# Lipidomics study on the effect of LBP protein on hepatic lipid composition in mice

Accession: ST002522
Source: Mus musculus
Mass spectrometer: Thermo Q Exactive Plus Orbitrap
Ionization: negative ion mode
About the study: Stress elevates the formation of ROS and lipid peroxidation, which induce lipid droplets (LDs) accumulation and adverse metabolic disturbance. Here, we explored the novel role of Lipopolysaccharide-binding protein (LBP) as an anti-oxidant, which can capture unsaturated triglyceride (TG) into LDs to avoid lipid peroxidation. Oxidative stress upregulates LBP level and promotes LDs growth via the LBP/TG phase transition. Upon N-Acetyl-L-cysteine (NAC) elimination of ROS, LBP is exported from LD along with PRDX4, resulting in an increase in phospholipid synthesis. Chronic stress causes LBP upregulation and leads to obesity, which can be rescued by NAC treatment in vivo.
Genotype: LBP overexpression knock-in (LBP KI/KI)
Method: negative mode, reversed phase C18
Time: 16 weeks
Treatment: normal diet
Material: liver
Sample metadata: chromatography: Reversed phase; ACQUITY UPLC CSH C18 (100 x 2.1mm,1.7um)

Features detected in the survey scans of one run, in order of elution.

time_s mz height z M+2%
667 238.868 4.5e4 - -
668 756.551 3.9e5 1 -
668 1159.714 2.9e5 1 32
668 984.512 1.9e5 1 -
668 844.545 1.7e5 - -
668 838.507 1.0e5 1 48
668 910.508 1.0e5 - -
668 912.529 6.9e4 - -
668 825.543 5.8e4 - -
668 900.498 4.9e4 - -
669 816.609 2.8e5 1 -
669 276.797 1.9e5 - -
669 430.925 6.7e4 - -
669 994.468 6.0e4 - -
669 985.631 5.2e4 - -
669 380.712 5.0e4 - -
669 498.913 4.7e4 - -
671 818.567 1.3e5 - -
671 1495.899 8.8e4 - -
671 604.869 5.2e4 - -
671 660.821 4.5e4 - -
672 537.486 1.6e5 1 -
672 472.831 4.5e4 - -
673 942.562 3.9e5 1 18
673 1010.549 2.0e5 1 -
673 796.559 1.1e5 - -
673 1078.536 7.5e4 - -
673 936.546 7.5e4 - -
673 230.047 4.5e4 - -
675 965.615 2.2e5 1 -
675 1604.854 1.7e5 1 -
675 892.614 9.6e4 - -
675 1033.604 8.6e4 - -
676 702.541 3.1e5 1 -
676 870.619 2.2e5 - -
676 210.948 1.5e5 - -
676 214.992 7.4e4 - -
676 819.611 6.0e4 - -
676 770.526 5.5e4 - -
678 939.601 1.5e5 - -
678 1275.697 1.1e5 1 -
678 793.595 5.9e4 - -
678 225.958 4.9e4 - -
678 467.240 4.9e4 - -
678 214.989 4.7e4 - -
678 346.016 4.7e4 - -
678 378.273 4.5e4 - -
678 1343.683 4.3e4 - -
679 962.560 3.5e5 1 -
679 208.151 3.0e5 - -
679 978.532 2.5e5 1 -
679 1621.208 2.3e5 - -
679 1030.549 2.3e5 1 -
679 916.565 2.0e5 1 25
679 778.571 1.8e5 1 -
679 849.593 1.6e5 1 -
679 208.401 1.6e5 - -
679 1046.521 1.5e5 1 -
679 1098.533 1.5e5 1 -
679 208.157 1.4e5 - -
679 984.553 1.4e5 1 -
679 946.582 1.1e5 1 -
679 1026.537 1.1e5 1 60
679 952.553 8.8e4 1 105
679 294.177 8.1e4 - -
679 208.408 7.4e4 - -
679 974.531 6.8e4 - -
679 390.904 5.4e4 - -
679 271.153 4.9e4 - -
679 691.533 4.3e4 - -
679 700.478 4.3e4 - -
680 728.555 3.7e5 1 -
680 1500.906 2.7e5 1 35
680 1104.551 2.5e5 1 -
680 958.549 2.4e5 1 44
680 884.564 2.0e5 1 -
680 914.509 1.8e5 1 -
680 301.543 1.8e5 - -
680 772.582 1.3e5 - -
680 824.536 1.2e5 - -
680 1114.509 1.2e5 1 -
680 225.148 8.4e4 - -
680 361.161 8.1e4 - -
680 1014.571 8.1e4 1 -
680 1052.540 7.1e4 1 -
680 982.497 6.4e4 - -
680 257.101 6.1e4 - -
680 293.210 6.0e4 - -
680 262.136 5.3e4 - -
680 1240.524 5.0e4 - -
680 202.938 4.7e4 - -
680 269.138 4.5e4 - -
682 862.554 3.3e5 1 -
682 886.553 2.4e5 1 -
682 908.635 1.4e5 1 -
682 930.542 1.1e5 - -
682 1166.520 8.8e4 1 -
682 204.028 8.3e4 - -
682 1172.538 8.1e4 1 -
682 1182.494 7.2e4 - -
682 341.268 6.0e4 - -
682 255.195 5.5e4 - -
682 1094.522 5.4e4 - -
682 271.006 5.4e4 - -
682 233.929 4.6e4 - -
682 1023.528 4.5e4 - -
682 209.116 4.4e4 - -
683 950.606 2.8e5 1 -
683 1249.807 1.1e5 - -
683 1018.594 1.1e5 - -
683 215.064 6.3e4 - -
683 816.570 5.9e4 - -
683 205.024 5.4e4 - -
683 1042.517 4.9e4 - -
684 991.630 2.9e5 1 -
684 836.538 2.6e5 1 -
684 1059.618 1.3e5 1 -
684 904.525 1.3e5 - -
684 845.628 8.5e4 1 -
684 1053.605 4.8e4 - -
686 1127.604 8.1e4 - -
686 325.860 5.3e4 - -
686 520.833 4.5e4 - -
687 897.627 2.0e5 1 -
687 280.936 7.8e4 - -
687 588.821 5.4e4 - -
687 821.585 4.5e4 - -
689 335.889 7.5e4 - -
689 1033.602 5.3e4 - -
689 644.848 5.1e4 - -
689 714.840 4.4e4 - -
689 356.920 4.3e4 - -
690 446.903 3.7e5 - -
690 718.852 6.0e4 - -
690 724.869 5.3e4 - -
690 420.904 5.2e4 - -
690 316.885 5.0e4 - -
690 249.962 4.8e4 - -
690 646.853 4.8e4 - -
690 458.877 4.5e4 - -
690 507.873 4.3e4 - -
691 681.508 2.5e5 1 -
691 796.540 1.8e5 - -
691 885.637 1.2e5 - -
691 388.872 9.8e4 - -
691 952.622 6.9e4 - -
691 372.899 6.7e4 - -
691 660.821 5.3e4 - -
691 550.860 4.6e4 - -
691 540.818 4.6e4 - -
691 215.068 4.2e4 - -
693 844.544 1.1e5 - -
693 1211.743 9.4e4 1 -
694 994.594 2.9e5 1 19
694 786.523 1.5e5 1 -
694 1062.580 1.4e5 1 -
694 848.590 1.2e5 - -
694 1130.568 6.6e4 - -
694 678.526 5.2e4 - -
694 526.865 4.5e4 - -
695 707.524 2.4e5 1 -
695 627.529 1.6e5 - -
695 288.935 7.9e4 - -
695 468.832 4.3e4 - -
697 752.556 2.4e5 1 -
697 782.567 1.1e5 1 -
698 858.525 4.3e4 - -
700 820.581 2.6e5 1 -
700 1016.500 2.1e5 1 -
700 802.509 1.9e5 1 40
700 942.496 1.5e5 - -
700 874.509 1.5e5 1 -
700 870.497 1.3e5 - -
700 890.480 1.2e5 - -
700 1084.487 1.2e5 1 -
700 1010.484 1.0e5 - -
700 938.484 9.3e4 1 67
700 829.528 8.2e4 - -
700 958.469 7.9e4 1 -
700 1026.457 7.4e4 - -
700 1152.475 7.3e4 - -
700 896.500 6.6e4 - -
700 828.514 6.3e4 - -
700 1006.472 6.2e4 - -
700 1094.444 6.0e4 - -
700 964.487 5.4e4 1 -
700 380.712 5.1e4 - -
700 219.844 5.1e4 - -
700 842.519 4.9e4 - -
700 926.519 4.7e4 - -
700 325.860 4.4e4 - -
701 826.637 2.6e5 1 -
701 816.608 1.1e5 - -
701 908.546 9.7e4 1 -
701 1078.469 7.7e4 - -
701 864.502 7.2e4 - -
701 223.026 6.0e4 - -
701 239.058 5.4e4 - -
701 679.559 5.2e4 - -
703 930.541 3.3e5 1 -
703 802.556 2.4e5 - -
703 998.529 1.8e5 1 -
703 662.570 1.7e5 1 -
703 826.558 1.2e5 - -
703 1066.515 8.9e4 - -
703 892.639 7.2e4 - -
703 225.896 5.0e4 - -
703 370.884 4.2e4 - -
704 744.476 2.8e5 1 25
704 718.460 2.2e5 - -
704 778.572 1.7e5 1 -
704 636.554 1.3e5 - -
704 653.544 7.4e4 - -
704 652.541 6.5e4 - -
705 800.622 3.5e5 1 13
705 882.529 2.6e5 1 -
705 790.593 1.4e5 - -
705 817.610 9.1e4 1 -
705 868.604 6.5e4 - -
705 691.534 4.2e4 - -
707 1483.398 3.7e5 1 -
707 1618.871 3.2e5 1 46
707 906.630 1.5e5 - -
707 1516.891 1.4e5 2 -
707 902.900 7.6e4 - -
707 370.724 6.6e4 - -
707 370.975 6.4e4 - -
707 930.907 6.2e4 2 -
707 469.018 4.9e4 - -
707 1540.855 4.9e4 - -
708 1686.859 1.1e5 1 -
708 868.908 9.2e4 2 -
708 834.913 8.2e4 2 -
708 1542.862 4.9e4 - -
708 1535.808 4.5e4 - -
709 852.653 2.7e5 1 -
709 934.561 1.1e5 1 -
709 842.625 8.7e4 - -
709 943.669 5.0e4 - -
711 875.682 2.0e5 1 -
711 979.631 1.9e5 1 -
711 884.634 1.9e5 - -
711 770.492 1.7e5 1 -
711 688.585 1.2e5 1 -
711 1047.618 8.9e4 1 -
711 828.588 7.0e4 - -
711 1115.605 6.0e4 - -
712 247.808 9.9e4 - -
712 1161.730 9.6e4 1 -
713 846.619 3.2e5 1 19
713 838.554 2.3e5 1 20
713 1279.819 1.9e5 1 28
713 849.666 1.7e5 1 -
713 870.559 1.2e5 - -
713 914.606 8.2e4 - -
713 974.529 4.6e4 - -
713 412.850 4.3e4 - -
715 885.629 3.5e5 1 19
715 1263.825 2.6e5 1 27
715 846.560 1.8e5 - -
715 953.615 1.6e5 1 -
715 906.541 9.9e4 1 -
715 914.546 9.6e4 - -
715 1021.602 9.0e4 1 -
715 938.546 6.6e4 - -
715 1331.810 6.6e4 - -
715 507.873 5.4e4 - -
715 1089.587 5.1e4 - -
715 410.862 4.5e4 - -
716 211.881 2.5e5 - -
716 1219.797 1.0e5 1 -
718 792.609 2.0e5 1 -
718 890.635 7.2e4 - -
718 379.919 5.3e4 - -
718 232.913 4.7e4 - -
719 374.904 1.7e5 - -
719 578.866 1.3e5 - -
719 322.902 1.0e5 - -
719 678.557 7.1e4 - -
719 660.821 6.1e4 - -
719 453.923 5.9e4 - -
719 443.863 5.9e4 - -
719 214.992 5.6e4 - -
719 375.876 5.6e4 - -
719 215.064 5.2e4 - -
719 752.556 5.1e4 - -
719 236.013 5.0e4 - -
720 691.461 1.7e5 1 -
720 694.461 1.7e5 1 -
720 1193.783 8.9e4 - -
720 640.837 7.7e4 - -
720 404.927 6.5e4 - -
720 526.864 5.3e4 - -
720 401.120 4.3e4 - -
722 843.656 3.5e5 - -
722 368.887 1.1e5 - -
722 400.907 8.7e4 - -
722 609.555 8.1e4 - -
722 240.927 5.9e4 - -
723 1187.745 3.9e5 1 29
723 1209.726 1.2e5 1 -
723 818.622 1.1e5 1 -
723 380.712 8.8e4 - -
723 656.812 6.0e4 - -
723 1277.714 5.5e4 1 -
723 398.852 5.1e4 - -
723 1179.778 4.6e4 - -
725 804.588 2.8e5 1 -
725 868.641 8.2e4 - -
726 530.863 2.0e5 - -
726 780.588 1.6e5 1 -
726 456.859 1.2e5 - -
726 317.949 6.7e4 - -
726 872.572 5.6e4 - -
726 540.818 5.2e4 - -
726 514.817 4.2e4 - -
726 492.896 4.2e4 - -
727 598.851 1.7e5 - -
727 566.900 6.1e4 - -
727 1485.916 6.0e4 - -
729 306.917 2.5e5 - -
729 436.875 1.3e5 - -
729 732.476 1.2e5 1 -
729 300.900 6.7e4 - -
729 650.570 6.6e4 - -
729 401.923 6.3e4 - -
729 498.913 5.9e4 - -
729 580.863 4.9e4 - -
729 296.888 4.8e4 - -
729 356.920 4.5e4 - -
729 521.910 4.5e4 - -
729 662.832 4.3e4 - -
730 582.878 2.3e5 - -
730 588.688 9.0e4 - -
730 390.890 7.6e4 - -
730 1213.761 7.1e4 1 -
730 556.878 6.8e4 - -
730 734.825 6.4e4 - -
730 488.891 6.0e4 - -
730 702.808 5.2e4 - -
730 641.544 4.4e4 - -
731 276.797 3.9e5 - -
731 706.461 1.8e5 1 -
731 656.882 1.6e5 - -
731 384.860 1.5e5 - -
731 624.554 1.3e5 - -
731 650.865 1.2e5 - -
731 796.582 1.2e5 1 -
731 614.526 7.7e4 - -
731 452.845 7.4e4 - -
731 332.920 7.0e4 - -
731 718.852 6.9e4 - -
731 333.936 6.6e4 - -
731 588.821 6.4e4 - -
731 634.821 5.9e4 - -
731 386.857 5.7e4 - -
731 252.776 5.6e4 - -
731 370.884 4.5e4 - -
731 472.914 4.4e4 - -
731 262.767 4.3e4 - -
733 510.878 1.7e5 - -
733 238.930 1.5e5 - -
733 572.849 1.0e5 - -
733 758.567 9.7e4 1 -
733 592.833 7.9e4 - -
733 624.865 7.1e4 - -
733 512.875 7.0e4 - -
733 566.834 6.5e4 - -
733 520.833 6.1e4 - -
733 708.825 5.7e4 - -
733 644.847 5.4e4 - -
733 469.910 4.9e4 - -
733 420.903 4.8e4 - -
733 244.886 4.7e4 - -
734 588.895 2.9e5 - -
734 846.559 1.5e5 - -
734 840.652 1.2e5 - -
734 308.914 9.5e4 - -
734 724.869 8.3e4 - -
734 822.598 8.2e4 - -
734 444.888 7.3e4 - -
734 692.852 6.8e4 - -
734 458.878 5.3e4 - -
734 498.846 5.0e4 - -
734 571.866 4.7e4 - -
734 411.879 4.5e4 - -
734 466.839 4.4e4 - -
734 272.834 4.3e4 - -
735 514.890 3.2e5 - -
735 442.891 1.9e5 - -
735 872.679 1.5e5 - -
735 796.543 1.1e5 - -
735 604.869 9.6e4 - -
735 262.878 9.0e4 - -
735 376.901 7.4e4 - -
735 646.853 7.3e4 - -
735 576.861 6.8e4 - -
735 914.547 6.4e4 - -
737 1496.913 1.9e5 1 37
737 758.491 1.6e5 1 -
